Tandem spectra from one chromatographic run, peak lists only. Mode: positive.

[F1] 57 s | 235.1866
peak_mz	Abund
86.096	0.848
146.060	0.268
147.027	0.101
161.117	0.247
207.985	0.313
212.971	0.197
217.107	1.000
219.119	0.313

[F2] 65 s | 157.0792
peak_mz	Abund
111.079	0.058
112.075	0.011
116.974	0.037
125.005	0.108
128.956	0.056
146.028	0.061
157.083	1.000

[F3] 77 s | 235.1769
peak_mz	Abund
86.097	0.125
87.101	0.045
123.038	0.032
130.985	0.029
136.072	0.033
171.078	0.026
176.968	0.030
212.960	0.037
219.132	0.044
235.180	1.000

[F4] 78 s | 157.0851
peak_mz	Abund
88.984	0.084
99.047	0.119
106.995	0.083
112.113	0.099
116.958	0.080
157.083	1.000

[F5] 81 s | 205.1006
peak_mz	Abund
109.065	0.073
135.948	0.064
146.060	0.079
187.001	0.058
187.134	0.042
188.068	1.000
189.072	0.185
205.098	0.222

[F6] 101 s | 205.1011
peak_mz	Abund
159.091	0.040
170.062	0.041
188.071	1.000
189.070	0.155

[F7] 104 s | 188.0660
peak_mz	Abund
144.084	0.103
146.059	0.182
170.057	0.047
171.099	0.059
177.008	0.078
181.951	0.092
184.996	0.059
188.069	1.000

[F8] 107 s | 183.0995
peak_mz	Abund
125.030	0.145
125.128	0.159
126.959	0.152
131.983	0.103
132.976	0.074
159.965	1.000
161.969	0.162
165.093	0.245
174.988	0.059
177.986	0.243
183.101	0.995

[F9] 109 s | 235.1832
peak_mz	Abund
86.097	0.209
87.102	0.076
125.039	0.015
148.992	0.038
161.015	0.039
177.052	0.035
179.066	0.041
180.020	0.050
192.064	0.044
217.103	0.069
235.181	1.000

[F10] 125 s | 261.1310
peak_mz	Abund
96.990	0.152
221.016	0.178
241.004	0.117
243.197	0.121
261.128	1.000

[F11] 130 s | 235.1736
peak_mz	Abund
86.099	1.000
103.044	0.181
125.036	0.285
177.050	0.185
212.963	0.093
217.064	0.130
218.100	0.126

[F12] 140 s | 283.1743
peak_mz	Abund
125.133	0.765
137.129	0.594
177.113	0.578
209.079	0.765
223.159	1.000
240.056	0.172
243.027	0.516
258.215	0.609

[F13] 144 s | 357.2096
peak_mz	Abund
163.096	0.093
189.105	0.153
207.123	0.131
231.110	0.159
241.048	0.131
251.090	0.058
251.143	0.164
269.156	0.099
275.896	0.107
314.177	0.131
332.302	0.159
355.271	0.126
357.213	1.000

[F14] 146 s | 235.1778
peak_mz	Abund
86.099	0.150
134.097	0.035
205.959	0.059
206.957	0.013
211.936	0.053
216.141	0.023
217.122	0.050
219.071	0.030
225.070	0.062
235.179	1.000

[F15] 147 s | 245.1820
peak_mz	Abund
86.093	0.400
168.073	1.000
197.122	1.000
215.150	0.444

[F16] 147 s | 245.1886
peak_mz	Abund
86.097	1.000
87.099	0.479
169.120	0.354
199.180	0.486
211.098	0.444
211.125	0.347

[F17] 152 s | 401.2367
peak_mz	Abund
89.059	0.065
91.062	0.092
136.042	0.057
145.081	0.078
151.095	0.095
189.113	0.087
213.076	0.083
245.178	0.067
245.202	0.046
251.135	0.127
309.199	0.059
310.054	0.067
314.188	0.059
328.965	0.078
339.213	0.043
376.049	0.059
383.115	0.029
399.143	0.065
401.241	1.000

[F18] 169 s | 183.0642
peak_mz	Abund
95.045	0.068
97.971	0.118
113.964	0.155
123.040	0.116
131.976	0.147
141.956	0.081
155.070	0.472
156.106	0.108
157.979	0.082
159.970	0.478
170.053	0.094
174.081	0.062
183.063	1.000

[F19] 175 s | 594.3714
peak_mz	Abund
89.060	0.060
133.085	0.360
169.049	0.061
171.061	0.041
177.110	0.087
211.078	0.068
297.139	0.065
331.218	0.061
380.055	0.086
383.103	0.035
414.929	0.074
446.945	0.106
448.104	0.041
463.096	0.055
469.833	0.039
485.950	0.030
510.972	0.025
534.185	0.068
577.358	0.389
578.348	0.107
594.369	1.000

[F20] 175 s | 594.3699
peak_mz	Abund
131.064	0.111
133.082	0.107
157.107	0.116
158.087	0.082
175.096	0.165
189.121	0.124
221.127	0.087
237.032	0.082
252.968	0.122
301.007	0.088
324.877	0.082
325.117	0.063
369.276	0.099
384.924	0.077
405.122	0.073
449.350	0.078
516.226	0.068
535.259	0.116
563.036	0.094
577.348	1.000
578.354	0.190
579.345	0.078

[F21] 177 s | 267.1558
peak_mz	Abund
81.072	0.122
97.904	0.030
168.068	0.097
212.961	0.106
215.187	0.088
226.129	0.094
249.054	0.058
249.108	0.078
249.150	0.104
251.046	0.049
267.152	1.000

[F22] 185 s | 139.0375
peak_mz	Abund
80.947	0.130
95.085	0.104
121.027	0.213
139.038	1.000

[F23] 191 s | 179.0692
peak_mz	Abund
119.051	0.077
122.019	0.078
139.074	0.111
139.962	0.082
147.046	0.119
161.059	0.078
163.130	0.149
179.068	1.000

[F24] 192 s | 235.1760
peak_mz	Abund
86.096	0.122
139.939	0.013
168.014	0.020
173.081	0.033
205.008	0.028
206.975	0.024
212.953	0.022
217.102	0.050
235.178	1.000

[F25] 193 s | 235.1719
peak_mz	Abund
86.097	1.000
87.097	0.262
146.073	0.262
190.047	0.163
210.955	0.154
212.951	0.281
217.120	0.204
219.137	0.181
229.998	0.253
232.992	0.208

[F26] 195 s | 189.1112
peak_mz	Abund
146.073	0.083
153.079	0.085
165.109	0.122
171.101	0.124
189.110	1.000

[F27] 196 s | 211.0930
peak_mz	Abund
95.085	0.203
109.100	0.179
133.084	0.161
135.115	0.249
161.094	0.232
175.100	0.126
186.960	0.386
195.122	0.203
211.089	1.000

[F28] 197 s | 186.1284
peak_mz	Abund
84.958	0.140
99.065	0.201
114.975	0.214
118.941	0.211
125.028	0.081
145.080	0.136
145.101	0.159
159.008	0.179
163.116	1.000
163.945	0.156
164.113	0.146
169.085	0.218
182.127	0.169
186.130	0.968

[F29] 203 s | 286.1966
peak_mz	Abund
85.026	0.645
159.135	0.473
167.109	0.548
194.069	0.699
211.204	0.398
215.919	0.463
222.117	0.441
223.129	1.000
227.131	0.516
235.002	0.592
245.018	0.430
247.060	0.463
254.090	0.387
265.022	0.161
265.060	0.183

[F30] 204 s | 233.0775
peak_mz	Abund
86.095	0.159
107.099	0.027
176.084	0.021
189.085	0.061
233.079	1.000

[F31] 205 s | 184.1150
peak_mz	Abund
95.016	0.047
97.968	0.067
113.962	0.122
115.058	0.166
120.052	0.144
131.978	0.089
139.080	0.223
140.990	0.127
141.962	0.079
145.103	0.060
147.117	0.122
159.927	0.127
159.967	0.218
161.097	0.437
163.115	0.144
165.094	0.174
167.109	0.171
171.060	0.161
177.984	0.144
180.121	0.159
181.122	0.124
184.115	1.000

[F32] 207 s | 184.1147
peak_mz	Abund
97.972	0.080
113.963	0.107
114.966	0.057
121.071	0.068
132.967	0.036
143.088	0.060
143.993	0.053
144.057	0.024
159.965	0.071
159.981	0.048
160.964	0.092
161.099	0.423
162.104	0.109
163.114	0.150
163.202	0.033
167.105	0.076
179.109	0.100
179.948	0.074
180.107	0.057
184.114	1.000

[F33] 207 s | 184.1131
peak_mz	Abund
113.967	0.153
125.032	0.204
139.113	0.117
143.083	0.078
145.103	0.068
159.971	0.109
161.100	0.434
162.102	0.343
165.099	0.117
179.115	0.135
180.112	0.210
181.013	0.082
181.117	0.131
184.114	1.000

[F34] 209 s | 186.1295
peak_mz	Abund
107.051	0.101
114.970	0.062
116.968	0.088
143.995	0.187
145.107	0.069
145.951	0.067
160.085	0.098
162.101	0.081
163.114	0.800
163.943	0.116
164.123	0.093
167.103	0.098
173.093	0.034
179.986	0.091
181.129	0.125
181.948	0.276
182.125	0.086
186.129	1.000

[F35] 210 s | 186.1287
peak_mz	Abund
75.031	0.123
89.043	0.077
95.022	0.099
107.056	0.151
120.978	0.096
126.097	0.188
143.966	0.108
163.115	1.000
165.109	0.081
167.071	0.092
170.088	0.118
181.013	0.072
181.126	0.527
181.953	0.110
182.124	0.094
186.131	0.921

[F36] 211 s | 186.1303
peak_mz	Abund
89.045	0.095
114.979	0.128
125.031	0.091
127.092	0.075
144.089	0.075
145.101	0.103
153.059	0.085
162.006	0.086
163.114	1.000
164.118	0.131
165.098	0.047
167.069	0.103
167.138	0.083
181.128	0.159
186.134	0.324

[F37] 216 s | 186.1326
peak_mz	Abund
79.021	0.081
95.015	0.049
121.066	0.094
127.091	0.085
128.097	0.090
144.961	0.077
145.103	0.294
146.103	0.047
162.930	0.049
163.113	1.000
164.119	0.108
167.104	0.054
181.125	0.487
182.130	0.056
183.125	0.057
186.131	0.717

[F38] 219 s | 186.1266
peak_mz	Abund
127.097	0.129
139.078	0.087
145.097	0.040
145.110	0.053
163.115	1.000
164.111	0.086
165.111	0.058
180.015	0.075
181.123	0.524

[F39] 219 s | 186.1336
peak_mz	Abund
75.025	0.057
79.020	0.061
98.987	0.089
118.072	0.050
127.095	0.109
145.103	0.211
163.113	1.000
165.114	0.075
166.062	0.077
169.117	0.054
172.098	0.069
177.014	0.046
178.038	0.075
181.122	0.320

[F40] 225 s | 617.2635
peak_mz	Abund
241.053	0.079
243.935	0.105
267.938	0.128
269.008	0.095
290.079	0.079
296.936	0.061
335.101	0.158
343.159	0.063
392.038	0.067
398.247	0.079
415.975	0.128
434.940	0.077
465.116	0.105
475.956	0.071
502.174	0.120
523.056	0.065
547.902	0.087
558.039	0.067
569.300	0.089
595.174	0.055
614.324	0.057
617.267	1.000

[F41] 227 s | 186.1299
peak_mz	Abund
105.079	0.161
114.968	0.167
117.070	0.081
121.066	0.149
139.073	0.155
147.080	0.102
159.081	0.122
163.113	1.000
163.936	0.155
163.968	0.110
164.115	0.242
165.109	0.131
181.123	0.451
182.121	0.161
186.130	0.985

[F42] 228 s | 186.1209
peak_mz	Abund
79.023	0.062
84.091	0.066
89.041	0.091
115.057	0.048
127.092	0.136
145.106	0.137
163.115	1.000
164.118	0.118
166.123	0.041
167.109	0.049
167.144	0.067
181.124	0.302
181.957	0.112

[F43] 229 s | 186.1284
peak_mz	Abund
135.075	0.040
145.105	0.159
152.019	0.042
163.114	1.000
164.121	0.093
180.017	0.043
181.126	0.276
181.952	0.046
182.127	0.045
186.130	0.997

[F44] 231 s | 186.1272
peak_mz	Abund
79.021	0.043
123.121	0.051
145.100	0.120
163.000	0.055
163.115	1.000
163.940	0.049
164.116	0.189
181.129	0.350
186.131	0.444

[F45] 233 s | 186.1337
peak_mz	Abund
75.026	0.043
98.982	0.047
127.092	0.104
145.105	0.089
163.113	1.000
164.114	0.076
181.126	0.316
182.125	0.062
186.130	0.900

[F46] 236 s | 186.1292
peak_mz	Abund
75.027	0.049
79.024	0.068
93.039	0.049
93.069	0.052
100.051	0.047
107.052	0.093
109.105	0.071
131.064	0.046
145.105	0.186
146.966	0.041
163.115	1.000
164.061	0.064
164.115	0.126
167.075	0.049
181.012	0.044
181.124	0.515
181.952	0.044
183.135	0.049
186.130	0.816

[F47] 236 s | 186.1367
peak_mz	Abund
127.099	0.041
145.103	0.160
163.114	1.000
164.117	0.076
181.125	0.367
182.130	0.045

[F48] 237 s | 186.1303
peak_mz	Abund
95.012	0.047
121.069	0.042
127.098	0.082
141.101	0.045
145.103	0.267
163.114	1.000
164.116	0.126
181.125	0.305
182.129	0.079
186.130	0.977

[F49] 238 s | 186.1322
peak_mz	Abund
95.082	0.053
127.099	0.113
135.082	0.061
145.104	0.224
146.112	0.060
163.115	1.000
181.121	0.305
181.950	0.053
182.123	0.052
186.131	0.663

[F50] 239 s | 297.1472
peak_mz	Abund
99.085	0.122
158.933	0.103
159.954	0.115
161.063	0.139
161.097	0.096
163.075	0.101
181.067	0.103
193.943	0.091
194.071	0.075
197.096	0.073
199.074	0.106
225.092	0.200
237.093	0.105
239.002	0.075
243.123	0.084
249.092	0.108
258.254	0.113
275.251	0.094
279.140	0.206
280.141	0.141
295.181	0.230
297.151	1.000

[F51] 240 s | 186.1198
peak_mz	Abund
95.016	0.041
99.062	0.076
127.096	0.132
145.106	0.105
163.116	1.000
164.109	0.069
181.125	0.207
182.125	0.074

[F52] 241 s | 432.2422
peak_mz	Abund
141.093	0.289
143.104	0.185
194.117	0.185
238.087	0.151
240.104	0.542
258.115	0.378
281.131	0.169
293.235	0.141
304.131	0.228
309.136	0.206
312.233	0.117
313.936	0.212
361.068	0.135
365.245	0.157
370.187	0.172
376.256	0.135
396.217	0.261
409.994	0.126
413.290	0.188
414.223	0.418
417.432	0.141
432.242	1.000

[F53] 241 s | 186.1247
peak_mz	Abund
145.103	0.126
163.114	1.000
164.116	0.140
181.126	0.378

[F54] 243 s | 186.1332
peak_mz	Abund
127.095	0.107
145.104	0.090
163.114	1.000
164.115	0.115
181.127	0.251
182.126	0.048
186.130	0.629

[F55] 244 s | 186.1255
peak_mz	Abund
107.053	0.041
145.101	0.120
163.114	1.000
164.115	0.097
181.125	0.434

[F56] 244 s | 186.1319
peak_mz	Abund
127.089	0.040
145.105	0.086
163.115	1.000
164.116	0.062
181.127	0.362
186.129	0.678

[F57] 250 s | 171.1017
peak_mz	Abund
94.074	0.128
101.023	0.297
107.087	0.292
111.044	0.329
125.098	0.301
143.995	0.283
153.092	0.361
156.958	0.068
171.098	1.000

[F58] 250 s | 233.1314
peak_mz	Abund
86.098	0.152
105.071	0.184
117.066	0.116
177.135	0.152
178.072	0.056
191.079	0.179
233.131	1.000

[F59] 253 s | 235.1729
peak_mz	Abund
86.098	1.000
189.099	0.133
204.087	0.251
215.996	0.192

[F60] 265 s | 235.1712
peak_mz	Abund
86.099	1.000
125.031	0.314
159.063	0.242
177.064	0.260
187.987	0.157
188.965	0.094
193.046	0.148
217.147	0.247
219.169	0.233

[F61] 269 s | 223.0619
peak_mz	Abund
105.071	0.205
139.151	0.166
149.017	0.140
183.076	0.101
189.185	0.125
197.986	0.080
199.997	0.135
207.029	0.188
208.029	0.084
209.010	0.296
210.073	0.217
223.062	1.000

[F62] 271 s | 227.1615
peak_mz	Abund
114.999	0.362
153.131	0.298
175.135	0.156
185.089	0.119
186.980	0.307
204.014	0.275
205.008	0.372
210.154	0.307
227.159	1.000

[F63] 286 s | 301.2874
peak_mz	Abund
97.031	0.075
99.082	0.096
125.080	0.089
137.054	0.051
220.137	0.071
240.232	1.000
241.234	0.120
247.226	0.060
301.284	0.943

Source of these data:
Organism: Homo sapiens
Mass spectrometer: maXis
Preparation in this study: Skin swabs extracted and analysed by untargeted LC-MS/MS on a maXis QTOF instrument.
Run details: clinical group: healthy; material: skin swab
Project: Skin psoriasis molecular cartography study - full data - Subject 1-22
